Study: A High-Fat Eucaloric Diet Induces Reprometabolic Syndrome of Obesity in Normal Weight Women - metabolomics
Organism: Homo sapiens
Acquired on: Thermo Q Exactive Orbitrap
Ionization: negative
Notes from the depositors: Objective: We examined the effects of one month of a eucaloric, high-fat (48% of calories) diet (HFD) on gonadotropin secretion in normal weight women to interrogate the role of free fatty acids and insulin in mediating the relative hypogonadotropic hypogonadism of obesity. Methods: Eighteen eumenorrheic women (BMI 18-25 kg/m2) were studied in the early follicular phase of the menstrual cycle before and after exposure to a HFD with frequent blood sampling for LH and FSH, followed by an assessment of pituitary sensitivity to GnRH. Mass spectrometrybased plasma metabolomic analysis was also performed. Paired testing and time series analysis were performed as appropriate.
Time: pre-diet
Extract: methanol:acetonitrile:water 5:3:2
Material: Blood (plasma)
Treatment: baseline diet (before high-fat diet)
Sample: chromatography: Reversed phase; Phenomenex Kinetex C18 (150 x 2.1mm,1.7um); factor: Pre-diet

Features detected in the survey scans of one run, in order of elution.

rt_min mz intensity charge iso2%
1.98 311.187 4.7e4 - -
1.98 850.524 4.6e4 - -
1.98 371.084 4.0e4 - -
1.98 333.208 3.0e5 1 -
1.98 747.567 2.3e5 - -
1.98 500.279 1.6e5 1 -
1.98 632.319 1.6e5 1 -
1.98 528.310 1.5e5 - -
1.98 580.327 1.1e5 - -
1.98 417.232 8.7e4 - -
1.98 806.499 8.5e4 - -
1.98 624.352 7.8e4 - -
1.98 830.496 7.5e4 - -
1.98 506.289 7.4e4 - -
1.98 833.518 7.0e4 - -
1.98 373.242 6.1e4 - -
1.98 419.230 5.9e4 - -
1.98 375.258 5.6e4 - -
1.98 351.221 5.3e4 - -
1.98 694.394 5.1e4 - -
1.98 886.554 5.0e4 - -
1.98 848.509 4.6e4 - -
1.99 257.176 3.4e5 1 -
1.99 293.176 3.3e5 1 -
1.99 419.248 1.5e5 - -
1.99 152.034 1.5e5 - -
1.99 343.071 8.2e4 - -
1.99 828.577 7.8e4 - -
1.99 504.310 7.7e4 - -
1.99 321.211 7.4e4 - -
1.99 525.282 7.2e4 - -
1.99 225.113 6.9e4 - -
1.99 636.262 6.9e4 - -
1.99 800.509 6.5e4 - -
1.99 646.335 6.3e4 - -
1.99 483.246 6.1e4 - -
1.99 673.482 5.5e4 - -
1.99 526.315 5.5e4 - -
1.99 528.274 5.4e4 - -
1.99 165.055 4.6e4 - -
1.99 568.363 4.1e4 - -
1.99 142.050 4.0e4 - -
1.99 708.410 5.2e4 - -
1.99 211.134 4.6e4 - -
2.00 473.283 1.6e5 1 -
2.00 638.368 7.2e4 - -
2.00 371.226 6.0e4 - -
2.00 579.088 3.7e4 - -
2.00 118.917 3.6e4 - -
2.01 283.192 2.4e5 - -
2.01 277.145 1.8e5 - -
2.01 211.127 1.0e5 - -
2.01 885.550 8.4e4 - -
2.01 131.070 3.7e4 - -
2.01 802.561 2.8e5 1 -
2.01 199.170 1.3e5 - -
2.01 299.198 9.4e4 - -
2.01 832.513 8.9e4 - -
2.01 560.299 5.2e4 - -
2.01 807.502 4.0e4 - -
2.02 270.208 1.7e5 - -
2.02 116.924 1.1e5 - -
2.02 506.325 9.8e4 - -
2.02 666.399 6.2e4 - -
2.02 497.129 6.1e4 - -
2.02 195.138 5.0e4 - -
2.02 680.379 4.1e4 - -
2.02 343.213 1.2e5 - -
2.02 431.247 3.4e4 - -
2.03 215.009 7.8e4 - -
2.03 722.426 7.1e4 - -
2.03 835.533 5.5e4 - -
2.03 281.140 4.6e4 - -
2.03 829.580 3.8e4 - -
2.03 179.057 3.6e4 - -
2.03 295.228 3.4e4 - -
2.03 209.118 1.9e5 - -
2.03 297.047 1.9e5 - -
2.03 153.091 1.4e5 - -
2.03 524.148 8.3e4 - -
2.03 269.176 7.9e4 - -
2.03 507.157 7.4e4 - -
2.03 268.192 5.6e4 - -
2.03 257.133 5.4e4 - -
2.03 315.058 4.4e4 - -
2.04 313.121 4.8e4 - -
2.05 215.165 3.0e5 1 -
2.05 503.109 2.5e5 1 20
2.05 215.051 2.0e5 - -
2.05 191.107 1.2e5 - -
2.05 311.118 8.3e4 - -
2.05 160.934 7.4e4 - -
2.05 331.192 6.7e4 - -
2.05 319.195 4.7e4 - -
2.05 181.123 4.2e4 - -
2.05 271.155 3.9e4 - -
2.05 111.044 3.5e4 - -
2.06 213.149 1.9e5 - -
2.06 247.134 3.6e4 - -
2.06 237.150 7.0e4 - -
2.06 179.071 5.6e4 - -
2.07 794.935 2.7e5 2 -
2.07 73.028 1.7e5 - -
2.07 501.111 1.2e5 - -
2.07 102.955 1.0e5 - -
2.07 142.019 9.0e4 - -
2.07 612.332 8.7e4 - -
2.07 521.119 6.8e4 - -
2.07 834.524 5.6e4 - -
2.07 446.140 4.9e4 - -
2.07 294.179 4.6e4 - -
2.07 285.066 1.7e5 - -
2.07 801.942 1.6e5 2 -
2.07 224.027 1.4e5 - -
2.07 225.025 8.6e4 - -
2.07 422.258 6.5e4 - -
2.07 291.160 6.4e4 - -
2.07 91.021 6.2e4 - -
2.07 762.581 3.9e4 - -
2.07 174.886 3.8e4 - -
2.08 286.203 7.4e4 - -
2.08 327.218 3.9e4 - -
2.09 155.107 7.7e4 - -
2.09 299.187 6.6e4 - -
2.09 432.179 5.3e4 - -
2.09 271.192 1.7e5 - -
2.09 421.149 1.3e5 - -
2.09 404.256 1.2e5 - -
2.09 164.950 4.8e4 - -
2.09 804.570 4.3e4 - -
2.10 566.347 3.8e5 1 -
2.10 419.152 3.2e5 - -
2.10 162.953 3.2e5 - -
2.10 407.283 1.4e5 - -
2.10 371.139 1.2e5 - -
2.10 116.924 1.1e5 - -
2.10 479.320 7.9e4 - -
2.10 378.294 5.4e4 - -
2.10 391.234 5.1e4 - -
2.10 197.191 4.9e4 - -
2.10 126.030 4.0e4 - -
2.10 468.191 1.8e5 - -
2.10 359.263 1.7e5 - -
2.10 497.168 7.5e4 - -
2.10 94.003 3.6e4 - -
2.11 282.208 3.4e5 1 -
2.11 580.362 2.3e5 1 -
2.11 421.263 1.7e5 - -
2.11 239.165 1.2e5 - -
2.11 167.107 1.1e5 - -
2.11 417.268 2.2e5 - -
2.11 277.145 1.4e5 - -
2.11 353.184 9.5e4 - -
2.11 385.171 9.4e4 - -
2.11 420.287 9.1e4 - -
2.11 207.139 6.9e4 - -
2.11 357.229 6.3e4 - -
2.11 359.245 5.7e4 - -
2.11 359.119 5.2e4 - -
2.12 200.094 3.2e5 - -
2.12 172.062 3.0e5 - -
2.12 189.077 2.7e5 - -
2.12 185.083 2.6e5 - -
2.12 187.062 1.8e5 - -
2.12 184.062 1.6e5 - -
2.12 219.102 9.8e4 - -
2.12 175.098 8.9e4 - -
2.12 176.082 8.6e4 - -
2.12 230.105 8.2e4 - -
2.12 435.278 6.7e4 - -
2.12 361.278 5.0e4 - -
2.13 198.078 3.3e5 - -
2.13 193.123 2.4e5 - -
2.13 493.336 2.1e5 - -
2.13 174.078 1.9e5 - -
2.13 213.089 1.8e5 - -
2.13 188.093 1.7e5 - -
2.13 122.071 8.5e4 - -
2.13 367.198 7.6e4 - -
2.13 502.112 5.0e4 - -
2.13 295.228 3.9e4 - -
2.13 419.284 3.0e5 - -
2.13 444.198 1.6e5 - -
2.13 433.152 1.5e5 - -
2.13 333.208 1.1e5 - -
2.13 180.033 8.8e4 - -
2.13 778.564 4.6e4 - -
2.14 119.034 3.3e5 - -
2.14 309.207 2.7e5 1 -
2.14 243.196 2.2e5 - -
2.14 420.153 8.8e4 - -
2.14 507.351 7.3e4 - -
2.14 247.134 6.3e4 - -
2.14 506.137 6.0e4 - -
2.14 319.177 5.9e4 - -
2.14 469.193 5.7e4 - -
2.14 261.150 5.2e4 - -
2.14 347.226 4.0e4 - -
2.14 211.134 2.5e5 - -
2.14 339.236 9.9e4 - -
2.14 371.066 6.9e4 - -
2.15 357.247 1.2e5 - -
2.15 437.291 9.6e4 - -
2.15 213.186 7.4e4 - -
2.15 377.255 6.3e4 - -
2.15 116.933 4.6e4 - -
2.16 491.144 1.2e5 - -
2.16 225.110 9.8e4 - -
2.16 285.207 2.5e5 - -
2.16 137.082 6.7e4 - -
2.16 826.561 6.3e4 - -
2.16 135.038 5.9e4 - -
2.16 181.051 5.4e4 - -
2.16 173.057 4.8e4 - -
2.17 190.061 8.0e4 - -
2.17 418.271 7.0e4 - -
2.17 139.061 5.5e4 - -
2.17 340.204 5.0e4 - -
2.18 229.181 3.3e5 - -
2.18 425.131 1.0e5 - -
2.18 467.251 1.0e5 - -
2.18 371.244 9.7e4 - -
2.18 368.163 9.1e4 - -
2.18 481.266 8.4e4 - -
2.18 253.217 8.0e4 - -
2.18 297.207 7.2e4 - -
2.18 487.419 7.0e4 - -
2.18 327.218 6.9e4 - -
2.18 448.168 6.4e4 - -
2.18 842.593 4.6e4 - -
2.18 225.149 1.1e5 - -
2.18 411.385 8.5e4 - -
2.18 129.975 7.0e4 - -
2.18 810.509 5.8e4 - -
2.19 91.021 1.9e5 - -
2.20 315.075 3.5e5 - -
2.20 297.047 1.6e5 - -
2.20 359.084 1.5e5 - -
2.20 253.181 1.2e5 - -
2.20 257.212 8.9e4 - -
2.20 255.197 1.8e5 - -
2.20 505.160 7.6e4 - -
2.20 427.182 7.4e4 - -
2.20 377.255 6.4e4 - -
2.21 724.530 8.9e4 - -
2.21 257.176 2.9e5 - -
2.21 816.578 1.5e5 - -
2.21 315.254 1.4e5 - -
2.21 87.839 1.2e5 - -
2.21 217.073 1.0e5 - -
2.21 149.054 1.0e5 - -
2.21 168.077 9.8e4 - -
2.21 132.038 9.1e4 - -
2.21 793.551 9.0e4 - -
2.21 226.073 8.4e4 - -
2.21 207.088 8.2e4 - -
2.21 409.262 7.1e4 - -
2.21 240.089 6.5e4 - -
2.22 723.498 1.1e5 - -
2.22 343.268 9.0e4 - -
2.22 688.582 6.4e4 - -
2.22 160.934 6.3e4 - -
2.23 299.223 8.3e4 - -
2.23 453.323 8.3e4 - -
2.23 406.307 7.7e4 - -
2.24 451.307 2.4e5 - -
2.24 241.181 2.3e5 - -
2.24 239.126 1.4e5 - -
2.24 449.295 1.3e5 - -
2.24 459.273 1.1e5 - -
2.24 487.274 1.1e5 - -
2.24 748.521 1.1e5 - -
2.24 389.256 8.3e4 - -
2.24 343.171 8.1e4 - -
2.24 367.225 6.1e4 - -
2.24 404.292 1.2e5 - -
2.24 375.319 7.1e4 - -
2.24 742.540 7.1e4 - -
2.25 237.149 1.7e5 - -
2.25 295.228 1.3e5 - -
2.26 135.055 3.2e5 - -
2.26 149.071 8.1e4 - -
2.26 329.288 9.6e4 - -
2.27 405.304 2.5e5 - -
2.27 531.248 1.4e5 - -
2.27 354.203 1.2e5 - -
2.27 241.217 1.0e5 - -
2.27 611.405 9.6e4 - -
2.27 221.154 8.9e4 - -
2.27 227.201 8.6e4 - -
2.27 186.157 6.8e4 - -
2.28 243.196 2.8e5 - -
2.28 521.259 2.0e5 - -
2.28 426.188 1.9e5 - -
2.28 341.174 1.7e5 - -
2.28 361.278 9.9e4 - -
2.28 473.385 9.1e4 - -
2.28 276.100 8.7e4 - -
2.28 467.233 2.7e5 - -
2.28 113.071 9.9e4 - -
2.28 534.355 8.1e4 - -
2.28 123.038 8.0e4 - -
2.28 123.030 7.7e4 - -
2.29 235.074 6.9e4 - -
2.29 75.007 7.5e4 - -
2.30 475.306 1.5e5 - -
2.30 390.277 1.4e5 - -
2.30 780.519 1.1e5 - -
2.30 116.924 9.5e4 - -
2.30 313.239 2.9e5 - -
2.30 112.050 2.7e5 - -
2.30 193.072 2.1e5 - -
2.30 429.301 1.7e5 - -
2.30 188.082 1.0e5 - -
2.30 126.066 1.0e5 - -
2.30 168.077 9.7e4 - -
2.31 166.040 2.4e5 - -
2.31 267.111 1.5e5 - -
2.31 149.009 1.3e5 - -
2.31 468.235 8.2e4 - -
2.31 283.132 7.9e4 - -
2.31 304.132 7.7e4 - -
2.31 481.302 6.7e4 - -
2.31 253.217 6.5e4 - -
2.31 167.037 1.3e5 - -
2.32 215.009 7.4e4 - -
2.32 115.029 3.7e5 - -
2.32 229.120 3.2e5 - -
2.32 145.059 2.0e5 - -
2.32 219.088 2.0e5 - -
2.32 240.089 1.6e5 - -
2.32 192.088 1.5e5 - -
2.32 290.116 1.5e5 - -
2.32 317.127 1.3e5 - -
2.32 186.067 1.3e5 - -
2.32 164.057 1.1e5 - -
2.32 211.081 1.1e5 - -
2.32 323.138 1.1e5 - -
2.32 231.088 1.0e5 - -
2.32 214.084 9.6e4 - -
2.33 137.071 1.4e5 - -
2.33 216.125 1.2e5 - -
2.33 172.087 1.1e5 - -
2.33 110.023 9.0e4 - -
2.33 176.065 9.0e4 - -
2.33 100.003 7.4e4 - -
2.34 241.121 3.8e5 - -
2.34 240.100 3.8e5 - -
2.34 214.073 3.7e5 - -
2.34 254.116 3.6e5 - -
2.34 133.040 3.6e5 - -
2.34 164.082 3.6e5 - -
2.34 253.121 3.5e5 - -
2.34 203.093 3.5e5 - -
2.34 117.044 3.4e5 - -
2.34 187.081 3.2e5 - -
2.34 218.104 3.1e5 - -
2.34 242.116 3.0e5 - -
2.34 110.071 3.0e5 - -
2.34 268.132 3.0e5 - -
2.34 264.100 3.0e5 - -
2.34 174.066 2.9e5 - -
2.34 170.071 2.8e5 - -
2.34 257.116 2.8e5 - -
2.34 176.082 2.7e5 - -
2.34 131.060 2.5e5 - -
2.34 305.127 2.4e5 - -
2.34 189.089 2.4e5 - -
2.34 163.098 2.4e5 - -
2.34 231.100 2.3e5 - -
2.34 217.120 2.2e5 - -
2.34 190.109 2.1e5 - -
2.34 281.127 1.9e5 - -
2.34 279.111 1.9e5 - -
2.34 238.110 1.9e5 - -
2.34 269.116 1.9e5 - -
2.34 292.132 1.9e5 - -
2.34 249.089 1.8e5 - -
2.34 203.104 1.8e5 - -
2.34 129.045 1.8e5 - -
2.34 265.121 1.8e5 - -
2.34 256.132 1.7e5 - -
2.34 215.093 1.7e5 - -
2.34 263.105 1.7e5 - -
2.34 152.082 1.7e5 - -
2.34 217.084 1.6e5 - -
2.34 295.143 1.5e5 - -
2.34 255.136 1.5e5 - -
2.34 284.127 1.5e5 - -
2.34 213.078 1.4e5 - -
2.34 221.104 1.4e5 - -
2.34 244.120 1.4e5 - -
2.34 245.116 1.3e5 - -
2.34 232.120 1.3e5 - -
2.34 217.109 1.3e5 - -
2.34 136.087 1.3e5 - -
2.34 258.100 1.2e5 - -
2.34 273.111 1.2e5 - -
2.34 294.148 1.1e5 - -
2.34 254.105 1.1e5 - -
